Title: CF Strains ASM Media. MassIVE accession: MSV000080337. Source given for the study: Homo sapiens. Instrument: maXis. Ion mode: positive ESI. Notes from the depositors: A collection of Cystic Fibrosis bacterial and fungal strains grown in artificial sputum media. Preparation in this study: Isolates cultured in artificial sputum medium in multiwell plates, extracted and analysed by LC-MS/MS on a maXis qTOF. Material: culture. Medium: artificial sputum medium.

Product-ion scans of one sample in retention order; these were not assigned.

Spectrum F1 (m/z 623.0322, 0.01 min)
623.031/100 540.006/91 475.992/51 415.971/37 477.990/32 541.017/23 558.017/20 413.980/19 393.972/18 457.986/17

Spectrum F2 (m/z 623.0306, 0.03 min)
623.033/100 540.007/98 477.992/46 558.017/44 393.973/34 475.998/30 331.957/28 415.972/25 455.985/22 289.946/22

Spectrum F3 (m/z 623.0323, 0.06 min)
623.031/100 540.008/93 477.990/57 455.987/32 558.014/31 393.973/24 331.956/23 413.977/22 351.957/18 289.947/15

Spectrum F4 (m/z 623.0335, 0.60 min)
623.032/100 540.008/76 477.988/39 393.980/28 415.977/23 558.020/20 475.997/20 541.011/19 455.989/18 353.954/17

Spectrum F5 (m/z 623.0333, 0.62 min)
623.035/100 540.007/83 477.998/46 558.017/24 393.972/24 455.993/19 475.994/18 415.975/16 413.985/14 351.965/12

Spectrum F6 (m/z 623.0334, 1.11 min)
623.034/100 540.006/97 477.990/49 558.015/38 290.933/27 475.995/26 393.972/25 413.982/24 415.974/22 455.987/21

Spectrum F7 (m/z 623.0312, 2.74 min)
623.031/100 540.007/85 477.991/46 393.966/32 541.000/23 112.053/18 136.064/17 455.994/17 558.018/15 269.941/13

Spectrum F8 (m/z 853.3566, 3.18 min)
407.194/100 408.198/28 300.119/28 217.087/23 390.199/23 637.285/18 253.117/16 851.366/16 71.069/15 243.165/15

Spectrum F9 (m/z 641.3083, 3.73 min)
498.708/100 346.142/99 530.070/94 447.399/91 318.946/85 86.099/84 316.003/84 573.373/84 284.071/83 356.207/83

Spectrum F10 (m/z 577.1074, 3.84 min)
429.035/100 485.058/67 411.018/29 430.038/27 393.013/23 187.133/17 271.155/17 300.144/17 401.670/16 486.059/16

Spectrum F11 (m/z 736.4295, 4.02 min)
644.011/100 213.124/42 116.069/19 483.061/14 648.097/14 645.007/14 370.090/14 214.126/13 572.383/13 312.197/13

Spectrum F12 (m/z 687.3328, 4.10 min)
229.156/100 440.252/42 217.083/23 288.120/17 619.269/16 668.369/15 343.201/15 84.087/14 203.126/13 623.344/13

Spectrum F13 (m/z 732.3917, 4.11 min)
644.012/100 732.393/23 115.045/15 184.067/12 189.088/12 644.076/12 118.088/11 366.371/11 231.096/11 227.175/11

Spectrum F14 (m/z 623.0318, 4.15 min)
540.005/100 623.031/80 475.989/34 477.989/31 393.973/27 558.016/26 331.955/26 541.016/17 289.947/15 602.023/14

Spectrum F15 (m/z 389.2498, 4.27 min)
389.250/100 149.026/23 205.135/19 277.874/12 201.842/12 274.139/12 130.048/10 216.944/10 298.053/10 317.277/10

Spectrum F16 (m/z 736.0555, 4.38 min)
644.009/100 667.151/13 602.966/13 590.907/12 211.148/11 446.748/11 566.331/11 581.297/11 589.304/11 369.238/10

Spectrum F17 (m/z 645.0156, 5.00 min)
645.016/100 247.005/96 211.171/93 313.056/86 337.152/83 294.215/82 294.883/80 561.102/78 368.192/76 529.933/76

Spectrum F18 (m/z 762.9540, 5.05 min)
670.908/100 616.878/42 614.879/40 672.910/40 688.907/25 671.921/24 582.881/19 596.877/19 223.131/18 692.918/18

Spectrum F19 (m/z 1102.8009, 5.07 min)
562.896/100 560.899/62 563.896/47 542.911/47 564.894/30 540.912/28 543.910/16 561.964/14 541.923/11 601.928/9

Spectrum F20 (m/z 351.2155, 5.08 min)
233.193/100 234.193/29 167.024/22 217.159/21 351.216/17 202.110/16 136.129/15 111.044/14 155.943/13 297.058/12

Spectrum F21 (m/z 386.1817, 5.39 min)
233.193/100 217.157/35 234.197/23 147.077/14 256.947/12 236.161/12 144.091/12 180.111/12 289.180/12 99.045/11

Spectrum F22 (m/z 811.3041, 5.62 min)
425.136/100 426.140/41 409.162/19 427.147/15 214.879/10 532.916/10 417.179/9 260.926/9 279.227/9 115.964/9

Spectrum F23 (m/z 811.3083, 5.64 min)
425.138/100 426.139/22 427.131/20 409.161/19 199.064/8 184.076/7 302.113/7 426.189/6 429.024/6 197.131/6

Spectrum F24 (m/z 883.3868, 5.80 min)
453.188/100 454.194/22 455.199/11 419.262/6 325.279/5 134.073/5 464.230/5 351.168/4 76.026/4 297.127/4

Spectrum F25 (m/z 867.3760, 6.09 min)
453.169/100 454.172/37 437.193/18 455.167/15 438.196/7 456.173/6 453.239/5 456.816/4 436.733/4 452.772/3

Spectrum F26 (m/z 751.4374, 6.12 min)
437.194/100 438.198/27 337.237/12 439.197/8 438.269/6 338.237/5 342.303/5 416.205/4 438.047/4 440.210/4

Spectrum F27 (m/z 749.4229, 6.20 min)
437.194/100 438.197/27 335.220/24 337.237/10 336.224/9 338.237/8 608.563/7 605.556/7 625.972/7 455.207/7

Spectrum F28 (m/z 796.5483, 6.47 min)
796.547/100 522.255/29 476.195/25 452.268/24 517.143/24 706.315/24 435.073/24 441.031/23 588.334/23 244.944/23

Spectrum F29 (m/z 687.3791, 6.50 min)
409.192/100 353.163/32 335.152/29 413.272/13 410.197/13 317.142/10 411.199/9 371.163/8 318.145/7 413.188/7

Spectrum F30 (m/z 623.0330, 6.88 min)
540.008/100 623.034/56 477.992/54 475.988/22 558.014/21 289.948/17 348.213/14 457.979/14 308.933/14 363.171/14

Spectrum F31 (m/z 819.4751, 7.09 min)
421.234/100 184.075/45 422.235/34 185.082/8 86.099/6 275.170/6 116.036/5 184.018/5 204.079/5 232.085/5

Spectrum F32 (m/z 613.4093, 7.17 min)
321.242/100 315.157/71 317.210/38 317.154/37 322.251/34 316.163/34 227.203/24 318.211/20 81.069/18 216.933/16

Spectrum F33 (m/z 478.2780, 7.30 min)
478.276/100 341.304/38 327.110/19 422.217/19 184.134/14 227.205/14 332.311/14 223.115/13 191.091/13 206.863/13

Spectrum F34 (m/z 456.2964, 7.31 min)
238.143/100 266.139/34 182.078/29 99.045/20 215.115/16 337.203/16 200.095/16 273.126/15 109.029/15 179.111/15

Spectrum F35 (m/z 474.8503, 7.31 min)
87.046/100 473.323/76 157.122/57 139.114/51 413.217/47 222.113/46 435.284/46 107.085/45 218.120/44 99.083/43

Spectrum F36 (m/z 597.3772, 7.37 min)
319.226/100 595.383/23 320.230/21 301.143/19 321.237/5 535.278/5 321.144/4 110.104/4 466.375/4 242.282/4

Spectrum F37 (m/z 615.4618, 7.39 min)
319.226/100 320.228/37 321.204/19 301.147/18 260.169/15 227.205/14 182.168/13 233.131/12 104.107/12 235.251/12

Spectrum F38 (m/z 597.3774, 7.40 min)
319.226/100 595.382/50 301.142/44 319.282/27 320.233/19 177.113/18 243.127/17 214.183/15 345.178/15 200.084/14

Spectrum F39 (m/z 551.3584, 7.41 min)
551.356/100 380.170/13 401.300/12 182.080/12 379.169/11 286.183/10 371.154/10 319.229/10 272.141/9 210.121/9

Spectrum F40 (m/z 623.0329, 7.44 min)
540.005/100 623.032/84 477.988/29 455.991/22 393.972/20 184.079/19 475.993/19 558.019/19 290.004/18 415.974/16

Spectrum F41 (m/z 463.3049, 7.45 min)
463.303/100 136.092/16 417.260/16 280.138/14 123.082/13 101.095/13 179.085/13 149.046/12 177.101/12 409.186/12

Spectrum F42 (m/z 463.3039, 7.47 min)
463.306/100 353.199/21 377.192/17 127.035/14 269.149/13 169.194/12 156.077/12 171.066/12 144.015/12 273.077/11

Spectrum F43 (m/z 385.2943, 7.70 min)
385.294/100 327.088/10 383.227/9 252.976/9 220.044/7 209.117/6 111.049/6 145.047/6 297.302/6 152.063/6

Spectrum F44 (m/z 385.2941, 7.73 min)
385.297/100 107.094/15 324.327/13 295.112/11 328.715/10 294.174/9 324.266/9 238.117/9 271.100/9 269.244/9

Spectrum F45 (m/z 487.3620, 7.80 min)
487.362/100 164.929/16 445.262/15 196.100/14 172.951/13 202.105/12 485.309/12 157.077/12 214.026/12 242.289/12

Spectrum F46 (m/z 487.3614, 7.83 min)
487.361/100 162.125/15 239.087/14 133.062/14 235.126/14 240.041/14 417.248/14 190.133/14 257.151/14 321.230/14

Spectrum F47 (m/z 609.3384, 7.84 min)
609.342/100 467.376/17 184.073/14 242.281/13 305.268/13 323.277/12 488.089/12 123.120/12 239.242/12 392.346/11

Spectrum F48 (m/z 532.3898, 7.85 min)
108.086/100 290.210/73 267.190/60 264.165/55 133.085/46 193.152/43 508.204/41 265.186/40 129.102/39 79.064/37

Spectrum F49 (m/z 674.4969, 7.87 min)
376.247/100 377.248/29 184.076/16 321.240/9 242.297/7 154.950/7 635.421/7 123.045/6 314.929/6 124.997/6

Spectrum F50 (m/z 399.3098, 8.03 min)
399.308/100 132.105/17 109.103/16 131.088/15 307.220/14 142.085/13 172.126/13 207.109/13 285.114/13 286.112/12

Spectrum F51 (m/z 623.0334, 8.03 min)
623.034/100 540.009/75 393.968/67 477.988/50 377.230/35 541.009/34 289.948/34 415.980/31 376.250/31 475.997/26

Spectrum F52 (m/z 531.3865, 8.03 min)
531.390/100 356.264/17 527.437/17 489.298/16 434.804/15 279.085/15 515.382/15 190.125/14 218.117/14 369.359/14

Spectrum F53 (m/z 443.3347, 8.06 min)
443.335/100 123.118/13 158.093/12 285.151/12 125.004/12 214.996/12 218.093/12 193.119/12 210.983/12 191.110/11

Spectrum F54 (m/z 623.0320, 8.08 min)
540.010/100 623.031/93 455.998/35 558.018/30 416.960/25 252.265/22 264.272/22 475.997/22 477.993/21 311.261/19

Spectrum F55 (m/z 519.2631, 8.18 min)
519.260/100 269.060/14 123.118/14 308.114/13 177.000/12 182.106/12 349.238/12 184.086/11 289.221/11 115.054/11

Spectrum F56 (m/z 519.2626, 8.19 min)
519.263/100 363.172/17 251.049/14 517.342/12 202.111/11 307.199/10 461.301/9 149.153/9 166.126/9 365.170/9

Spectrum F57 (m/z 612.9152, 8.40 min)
117.092/100 610.345/98 612.910/89 334.211/79 186.125/76 563.381/74 389.256/74 206.146/73 505.334/73 216.149/68

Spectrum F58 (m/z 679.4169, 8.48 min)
679.419/100 184.075/11 607.387/9 416.180/8 268.126/8 608.381/6 325.189/6 495.259/6 440.205/6 496.271/6

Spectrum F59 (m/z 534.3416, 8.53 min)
534.342/100 422.216/23 423.222/13 222.116/10 366.152/9 478.277/8 256.113/8 497.243/5 242.223/4 307.120/4

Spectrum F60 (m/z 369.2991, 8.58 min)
369.298/100 324.322/20 137.024/14 216.134/12 325.336/11 109.111/11 124.995/11 231.090/11 177.127/11 326.301/11
